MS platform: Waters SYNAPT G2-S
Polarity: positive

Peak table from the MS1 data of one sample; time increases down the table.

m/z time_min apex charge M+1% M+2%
633.1070 22.93 2.6e2 - - -
445.2228 22.93 2.5e2 - - -
137.1075 22.93 2.2e2 - - -
710.2098 23.00 6.8e2 - - -
728.2252 23.00 5.8e2 - - -
195.1242 23.00 4.9e2 - - -
483.2187 23.00 4.7e2 - - -
764.2150 23.00 4.6e2 - - -
843.6728 23.00 3.8e2 - - -
815.6383 23.00 3.6e2 - - -
441.3206 23.00 3.5e2 - - -
797.7369 23.00 3.0e2 - - -
849.4448 23.00 2.5e2 - - -
424.3591 23.00 2.4e2 - - -
763.2261 23.06 7.4e2 - - -
240.9866 23.06 4.0e2 - - -
324.2310 23.06 3.4e2 - - -
101.0088 23.06 2.7e2 - - -
215.1256 23.14 5.2e2 - - -
820.7311 23.14 4.4e2 - - -
607.3848 23.14 3.6e2 - - -
479.2782 23.14 3.5e2 - - -
252.1706 23.14 3.3e2 - - -
523.4711 23.14 2.9e2 - - -
335.1672 23.14 2.8e2 - - -
811.7495 23.14 2.3e2 - - -
783.1560 23.20 6.9e2 - - -
614.1830 23.20 5.5e2 - - -
292.1900 23.20 4.4e2 - - -
170.1286 23.20 4.1e2 - - -
230.1542 23.20 3.8e2 - - -
516.5386 23.20 3.2e2 - - -
551.4993 23.20 3.1e2 - - -
402.4090 23.20 2.6e2 - - -
195.1215 23.28 5.4e2 - - -
297.2167 23.28 4.9e2 - - -
717.3613 23.28 4.6e2 - - -
343.0154 23.28 4.3e2 - - -
520.3302 23.28 3.5e2 - - -
615.1777 23.28 3.2e2 - - -
